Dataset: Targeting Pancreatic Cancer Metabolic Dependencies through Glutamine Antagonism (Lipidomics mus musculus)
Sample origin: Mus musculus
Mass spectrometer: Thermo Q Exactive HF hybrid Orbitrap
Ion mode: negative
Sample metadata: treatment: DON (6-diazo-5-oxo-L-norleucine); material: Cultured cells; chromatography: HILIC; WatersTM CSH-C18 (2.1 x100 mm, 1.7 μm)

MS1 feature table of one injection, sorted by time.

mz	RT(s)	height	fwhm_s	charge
687.4973	816	9.5e3	9	-
479.2648	816	6.7e3	23	-
404.3099	816	6.5e3	14	-
971.5844	817	4.5e4	13	-
1002.6034	817	3.3e4	5	-
937.5914	817	2.6e4	7	-
910.5738	817	2.2e4	10	-
837.5420	817	1.9e4	11	-
1016.6187	817	1.9e4	5	-
842.5318	817	1.5e4	5	-
988.5868	817	1.3e4	7	-
831.5723	817	1.0e4	6	-
473.3993	818	2.3e4	10	-
836.5058	818	1.5e4	11	-
561.4861	818	1.2e4	19	-
393.1716	818	1.0e4	58	-
484.3302	818	7.9e3	16	-
864.6121	820	3.0e4	6	1
960.6315	820	2.2e4	5	-
822.5273	820	1.7e4	5	-
881.6044	820	1.2e4	10	-
943.5638	820	1.0e4	23	-
801.5654	820	9.2e3	14	-
435.3318	820	9.1e3	12	-
709.5310	820	8.7e3	12	-
697.5052	820	8.5e3	13	-
506.1472	820	7.8e3	36	-
583.3523	820	7.6e3	13	-
785.5086	821	4.9e4	5	-
872.5032	821	4.2e4	4	-
754.5326	821	2.6e4	7	-
648.4977	821	2.2e4	5	-
889.4947	821	1.7e4	7	-
736.5289	821	1.7e4	5	-
837.5120	821	1.7e4	5	-
823.6164	821	1.4e4	8	-
593.1601	821	1.0e4	12	-
401.1428	821	8.0e3	11	-
818.5481	821	7.7e3	9	-
507.1460	821	7.4e3	27	-
410.1436	822	4.9e4	94	-
924.5958	822	2.0e4	8	1
747.4299	822	1.4e4	27	-
370.2441	822	1.2e4	31	-
410.1614	822	1.1e4	30	-
582.4014	822	9.2e3	17	-
812.5296	822	8.0e3	5	-
395.1941	822	6.8e3	8	-
528.4265	822	6.2e3	15	-
971.5844	824	5.6e4	5	1
833.5066	824	4.6e4	6	1
806.4874	824	2.8e4	6	-
918.6230	824	2.3e4	5	-
816.5166	824	2.2e4	6	-
775.5688	824	1.9e4	7	-
650.3677	824	1.2e4	24	-
750.5653	824	1.1e4	5	-
938.5724	824	1.0e4	5	-
789.4771	824	9.9e3	13	-
423.2257	824	9.3e3	27	-
378.1532	824	8.5e3	24	-
700.4126	824	8.2e3	12	-
583.2450	824	7.6e3	13	-
481.2093	824	7.6e3	6	-
649.5527	824	7.2e3	8	-
505.5779	824	6.0e3	18	-
870.5842	825	5.3e4	6	-
952.5881	825	3.0e4	5	-
912.5342	825	2.5e4	6	-
501.2418	825	1.8e4	22	-
819.6394	825	1.8e4	22	-
381.1658	825	1.6e4	72	-
898.5196	825	1.3e4	5	-
422.2134	825	1.2e4	14	-
841.5785	825	1.2e4	6	-
658.3665	825	1.2e4	23	-
495.2248	825	1.1e4	40	-
845.5076	825	8.7e3	15	-
383.1746	825	8.2e3	7	-
871.6153	826	4.5e4	5	-
800.5814	826	4.4e4	7	-
854.5908	826	3.2e4	7	-
685.5179	826	2.4e4	10	1
487.2261	826	1.6e4	12	-
450.2447	826	1.2e4	12	-
936.5953	826	1.1e4	7	-
509.1468	826	1.0e4	36	-
634.3456	826	9.0e3	12	-
732.4717	828	1.7e4	5	-
838.5199	828	1.6e4	5	-
367.1291	828	7.6e3	47	-
830.6190	829	4.1e4	5	-
759.4901	829	3.3e4	6	-
515.2574	829	1.2e4	14	-
374.3272	829	8.5e3	8	-
783.4909	830	4.1e4	7	-
676.3918	830	2.5e4	34	-
633.3431	830	2.3e4	71	-
447.0637	830	1.5e4	83	-
352.2127	832	5.4e4	12	-
819.0011	832	4.7e4	7	-
808.5034	832	4.0e4	6	-
533.4058	832	4.0e4	14	-
612.3938	832	3.8e4	15	-
856.5384	832	3.5e4	5	-
872.5631	832	2.8e4	7	-
535.3850	832	2.5e4	14	-
879.5252	832	2.5e4	7	-
407.2830	832	2.2e4	17	-
371.0655	832	2.0e4	21	-
1096.8125	832	1.8e4	8	-
660.5501	832	1.4e4	38	-
616.3530	832	1.1e4	12	-
672.4152	834	5.4e4	17	-
1042.8401	834	5.2e4	9	1
403.3065	834	5.2e4	26	-
435.3143	834	3.9e4	8	-
484.2130	834	3.2e4	12	-
985.5727	834	3.1e4	11	-
641.4458	834	2.7e4	9	-
629.5548	834	1.7e4	27	-
365.2329	834	1.6e4	32	-
739.4431	834	1.5e4	29	-
351.2208	834	1.4e4	14	-
698.9110	834	1.3e4	39	-
688.5815	834	1.3e4	16	-
412.2162	834	1.3e4	24	-
391.1501	834	1.2e4	35	-
802.5625	836	5.1e4	10	-
729.6255	836	4.4e4	55	1
658.3997	836	3.3e4	15	1
441.2869	836	2.8e4	15	-
512.2441	836	2.8e4	14	-
421.2987	836	2.3e4	7	-
663.5685	836	2.2e4	17	-
494.2212	836	2.1e4	16	-
558.3286	836	1.8e4	22	-
805.6237	836	1.7e4	25	-
521.2752	836	1.7e4	17	-
630.3684	836	1.6e4	75	-
537.3644	836	1.6e4	27	-
351.1809	836	1.2e4	16	-
363.2514	836	1.1e4	37	-
1002.5966	837	5.2e4	6	1
871.5825	837	4.2e4	9	-
880.6077	837	3.4e4	8	-
373.3139	837	2.2e4	18	-
609.4732	837	2.0e4	16	-
379.2518	837	2.0e4	14	-
353.2158	837	1.9e4	9	-
613.3964	837	1.9e4	17	-
351.1446	837	1.3e4	15	-
657.5858	837	1.3e4	37	-
373.2777	837	1.2e4	7	-
872.6006	838	5.2e4	7	1
1068.8570	838	4.7e4	7	1
417.3218	838	4.4e4	29	-
564.3440	838	4.2e4	36	1
882.5538	838	4.0e4	6	-
910.6160	838	3.9e4	6	1
878.6274	838	3.7e4	7	-
463.3457	838	3.3e4	28	-
898.5790	838	3.2e4	9	-
980.5822	838	3.1e4	10	-
1011.5890	838	2.7e4	7	-
673.4178	838	2.6e4	22	-
353.3421	838	2.3e4	44	-
905.5409	838	2.0e4	7	-
1062.5855	838	1.8e4	11	-
567.3903	838	1.8e4	17	-
1150.8604	838	1.6e4	11	-
787.5036	838	1.2e4	7	-
659.5469	840	4.1e4	17	-
373.0448	840	3.0e4	16	-
441.2531	840	2.5e4	52	-
687.5785	840	2.2e4	39	-
984.5691	840	2.1e4	10	-
726.4808	840	1.4e4	25	-
696.4267	840	1.3e4	58	-
583.3521	840	1.1e4	21	-
864.6335	842	2.1e4	7	-
792.5753	842	2.0e4	6	-
463.0119	842	1.9e4	7	-
420.2422	842	1.5e4	16	-
561.4864	842	1.3e4	19	-
808.5988	843	1.6e4	5	-
465.2028	843	1.3e4	30	-
448.2734	843	1.1e4	16	-
418.3251	843	7.3e3	8	-
501.2420	844	1.5e4	24	-
960.6528	844	1.2e4	6	-
569.2295	844	1.1e4	12	-
784.5114	846	3.1e4	8	-
413.2218	846	2.4e4	58	-
873.6321	846	1.4e4	13	-
894.6525	846	9.7e3	8	-
366.2702	847	4.6e4	71	-
774.4821	847	4.2e4	5	-
880.5308	847	3.0e4	5	-
818.5321	847	2.4e4	4	-
